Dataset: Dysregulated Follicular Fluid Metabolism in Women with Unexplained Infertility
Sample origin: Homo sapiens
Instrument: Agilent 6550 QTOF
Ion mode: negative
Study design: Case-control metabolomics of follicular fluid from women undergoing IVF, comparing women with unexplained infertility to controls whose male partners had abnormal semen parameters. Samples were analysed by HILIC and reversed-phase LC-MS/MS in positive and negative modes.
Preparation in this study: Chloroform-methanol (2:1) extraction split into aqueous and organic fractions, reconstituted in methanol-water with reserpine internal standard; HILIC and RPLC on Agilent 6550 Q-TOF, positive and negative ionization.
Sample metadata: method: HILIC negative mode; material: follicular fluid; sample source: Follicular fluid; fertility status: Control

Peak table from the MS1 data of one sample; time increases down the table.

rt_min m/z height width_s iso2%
0.22 129.0098 8.2e2 13 -
0.22 373.0870 7.8e2 12 -
0.22 837.0044 7.7e2 25 -
0.32 253.0125 1.0e3 13 -
0.32 625.0047 8.4e2 15 -
0.32 778.9997 7.5e2 19 -
0.32 713.0087 7.0e2 45 -
0.32 526.9925 6.2e2 31 -
0.36 130.9905 8.9e2 36 -
0.36 199.0000 8.8e2 45 -
0.36 115.9170 7.4e2 21 -
0.36 488.1569 7.0e2 13 -
0.36 558.9999 6.2e2 18 -
0.36 320.9909 6.1e2 14 -
0.38 933.0124 9.5e2 18 -
0.38 623.0013 8.9e2 19 -
0.38 909.0027 8.3e2 11 -
0.38 585.0018 8.0e2 17 -
0.38 907.0064 7.6e2 33 -
0.38 664.9980 6.5e2 13 -
0.38 475.0020 5.9e2 16 -
0.40 327.1797 1.8e3 32 -
0.40 889.0168 9.5e2 41 -
0.40 617.0021 8.4e2 14 -
0.40 171.8263 8.2e2 23 -
0.40 654.9971 7.5e2 12 -
0.40 464.9899 6.3e2 18 -
0.40 578.9921 6.0e2 14 -
0.41 219.8392 9.5e2 51 -
0.41 137.0221 8.7e2 32 -
0.41 891.0137 8.1e2 15 -
0.41 749.0127 7.9e2 21 -
0.41 729.0125 7.6e2 8 -
0.41 653.0103 7.5e2 20 -
0.41 154.9894 5.1e2 10 -
0.43 592.9950 8.3e2 42 -
0.43 632.9928 6.6e2 15 -
0.49 245.0056 1.1e3 37 -
0.49 719.0047 8.5e2 45 -
0.49 602.9951 8.4e2 40 -
